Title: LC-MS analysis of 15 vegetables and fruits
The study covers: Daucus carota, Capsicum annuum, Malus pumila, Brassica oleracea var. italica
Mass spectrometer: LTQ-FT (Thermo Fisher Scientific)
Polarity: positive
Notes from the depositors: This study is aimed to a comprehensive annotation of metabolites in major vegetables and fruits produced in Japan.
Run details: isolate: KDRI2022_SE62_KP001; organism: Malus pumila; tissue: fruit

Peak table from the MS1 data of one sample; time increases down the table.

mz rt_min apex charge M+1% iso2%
311.221 69.62 1.2e4 - - -
562.952 69.62 1.2e4 - - -
359.261 69.68 2.0e4 - - -
959.670 69.68 1.6e4 - - -
1124.119 69.68 1.3e4 - - -
847.060 69.68 1.2e4 - - -
1122.353 69.68 1.2e4 - - -
443.227 69.68 8.7e3 - - -
670.708 69.90 1.2e4 - - -
344.269 70.06 1.2e4 - - -
325.210 70.06 9.5e3 - - -
196.016 70.06 7.8e3 - - -
748.643 70.12 2.3e4 - - -
751.766 70.18 1.3e4 - - -
846.069 70.26 1.3e4 - - -
964.829 70.34 2.2e4 - - -
250.177 70.34 1.9e4 - - -
967.416 70.34 1.7e4 - - -
229.179 70.34 1.4e4 - - -
392.284 70.34 9.6e3 - - -
789.829 70.43 1.6e4 - - -
413.233 70.64 1.2e4 - - -
742.528 70.64 1.0e4 - - -
395.222 70.72 1.4e4 - - -
311.220 70.72 8.4e3 - - -
411.198 70.72 7.8e3 - - -
750.205 70.86 3.3e4 - - -
747.083 71.06 2.5e4 - - -
751.780 71.19 1.2e4 - - -
408.276 71.19 6.0e3 - - -
355.229 71.25 1.9e4 - - -
373.240 71.25 1.2e4 - - -
339.231 71.25 5.4e3 - - -
612.646 71.33 3.1e4 - - -
967.424 71.33 1.8e4 - - -
742.537 71.33 1.2e4 - - -
382.247 71.33 1.1e4 - - -
311.222 71.33 6.6e3 - - -
376.287 71.42 1.6e4 - - -
846.071 71.50 1.4e4 - - -
789.864 71.50 1.3e4 - - -
328.273 71.50 9.0e3 - - -
413.234 71.64 8.7e3 - - -
239.211 71.72 7.8e3 - - -
359.261 71.79 2.2e4 - - -
345.282 71.79 1.9e4 - - -
964.832 71.95 2.1e4 - - -
846.063 72.02 1.4e4 - - -
342.253 72.16 1.2e4 - - -
419.224 72.34 2.8e4 - - -
967.424 72.34 1.7e4 - - -
742.523 72.38 1.8e4 - - -
562.948 72.43 1.4e4 - - -
344.268 72.43 8.8e3 - - -
285.133 72.48 2.8e4 - - -
457.233 72.48 1.4e4 - - -
581.259 72.55 3.3e4 - - -
471.248 72.55 2.0e4 - - -
266.232 72.73 3.4e4 - - -
381.242 72.84 2.8e4 - - -
387.180 74.21 3.0e4 - - -
967.413 74.21 2.1e4 - - -
409.162 74.21 1.6e4 - - -
671.964 74.28 3.1e4 - - -
355.229 74.36 1.2e4 - - -
325.113 74.71 2.4e4 - - -
613.691 74.71 2.0e4 - - -
395.224 74.71 7.6e3 - - -
614.313 74.79 3.4e4 - - -
239.212 75.06 8.2e3 - - -
391.284 75.20 2.2e4 - - -
250.209 75.20 5.7e3 - - -
271.188 75.27 1.5e4 - - -
325.212 75.27 8.0e3 - - -
344.315 75.34 1.9e4 - - -
670.707 75.34 1.4e4 - - -
311.222 75.54 8.9e3 - - -
257.193 75.87 6.2e3 - - -
748.644 75.94 2.9e4 - - -
360.262 76.07 6.2e3 - - -
397.216 76.14 1.3e4 - - -
413.231 76.14 9.2e3 - - -
195.087 76.20 1.5e4 - - -
959.680 76.29 2.0e4 - - -
967.418 76.41 1.8e4 - - -
562.952 76.41 1.4e4 - - -
751.770 76.41 1.1e4 - - -
436.250 76.41 8.3e3 - - -
750.205 76.58 3.3e4 - - -
271.207 76.65 8.3e3 - - -
364.269 76.72 8.8e3 - - -
204.086 76.93 3.5e4 - - -
327.008 76.93 1.8e4 - - -
369.225 76.93 8.1e3 - - -
329.004 77.00 1.7e4 - - -
748.643 77.06 2.4e4 - - -
839.169 77.06 1.4e4 - - -
512.272 77.13 1.1e4 - - -
357.247 77.20 1.4e4 - - -
962.244 77.27 2.6e4 - - -
518.327 77.41 1.5e4 - - -
383.258 77.47 2.3e4 - - -
614.329 77.62 3.3e4 - - -
1120.608 77.85 1.7e4 - - -
250.209 77.85 8.5e3 - - -
674.484 77.92 2.5e4 - - -
239.212 77.98 9.6e3 - - -
847.069 78.11 1.4e4 - - -
373.238 78.20 1.2e4 - - -
751.761 78.37 1.6e4 - - -
295.227 78.45 7.2e3 - - -
839.161 78.59 1.6e4 - - -
846.074 78.59 1.5e4 - - -
671.546 78.59 8.8e3 - - -
413.233 78.68 8.5e3 - - -
250.208 78.74 7.6e3 - - -
967.421 78.82 2.0e4 - - -
959.684 78.82 1.4e4 - - -
360.262 79.04 7.0e3 - - -
562.070 79.11 1.1e4 - - -
311.221 79.11 6.0e3 - - -
615.794 79.32 2.1e4 - - -
670.712 79.32 1.4e4 - - -
373.239 79.32 9.9e3 - - -
840.138 79.38 9.0e3 - - -
207.159 79.52 8.5e3 - - -
512.276 79.52 8.3e3 - - -
747.088 79.60 3.0e4 - - -
325.255 79.60 1.6e4 - - -
357.243 79.60 8.7e3 - - -
344.268 79.68 1.6e4 - - -
613.691 79.83 2.1e4 - - -
964.829 79.90 2.6e4 - - -
489.357 80.04 2.4e4 - - -
612.646 80.27 3.6e4 - - -
329.288 80.59 1.0e4 - - -
413.234 80.66 9.1e3 - - -
1120.590 80.73 1.1e4 - - -
359.261 80.79 3.4e4 - - -
839.165 80.79 1.6e4 - - -
283.263 80.94 8.9e3 - - -
357.247 81.11 7.9e3 - - -
742.528 81.18 3.4e4 - - -
325.210 81.18 8.5e3 - - -
342.253 81.25 2.3e4 - - -
959.674 81.25 2.0e4 - - -
643.588 81.25 9.5e3 - - -
377.286 81.32 5.4e3 - - -
239.211 81.39 1.2e4 - - -
611.607 81.39 1.1e4 - - -
357.242 81.47 7.9e3 - - -
670.709 81.70 1.5e4 - - -
676.388 81.70 8.3e3 - - -
748.643 81.77 2.7e4 - - -
512.273 81.77 1.1e4 - - -
751.772 81.98 1.5e4 - - -
843.097 82.05 3.2e4 - - -
847.072 82.05 1.8e4 - - -
610.566 82.13 2.5e4 - - -
750.205 82.20 3.3e4 - - -
846.075 82.20 1.5e4 - - -
611.601 82.20 1.0e4 - - -
839.164 82.27 1.4e4 - - -
1120.615 82.34 1.4e4 - - -
311.221 82.34 9.2e3 - - -
207.159 82.34 5.1e3 - - -
410.238 82.50 7.9e3 - - -
325.212 82.57 8.1e3 - - -
613.689 82.71 1.9e4 - - -
843.092 82.85 2.7e4 - - -
397.218 82.92 1.9e4 - - -
512.272 82.99 1.0e4 - - -
847.067 83.15 1.5e4 - - -
639.548 83.15 1.0e4 - - -
615.792 83.31 2.1e4 - - -
400.378 83.31 2.1e4 - - -
283.262 83.31 6.5e3 - - -
675.328 83.46 1.1e4 - - -
751.774 83.46 9.9e3 - - -
376.287 83.53 3.1e4 - - -
964.825 83.53 2.7e4 - - -
397.217 83.60 1.3e4 - - -
749.421 83.60 9.6e3 - - -
962.247 83.68 2.8e4 - - -
959.679 83.68 2.5e4 - - -
846.083 83.68 1.5e4 - - -
207.159 83.68 7.4e3 - - -
841.120 83.76 1.5e4 - - -
346.283 83.83 7.6e3 - - -
670.711 84.04 1.5e4 - - -
674.484 84.10 3.1e4 - - -
967.415 84.31 1.7e4 - - -
1120.605 84.31 1.6e4 - - -
522.285 84.31 1.5e4 - - -
399.254 84.31 1.0e4 - - -
748.643 84.38 2.8e4 - - -
329.287 84.38 1.4e4 - - -
673.631 84.38 8.7e3 - - -
207.159 84.44 7.4e3 - - -
281.247 84.67 1.3e4 - - -
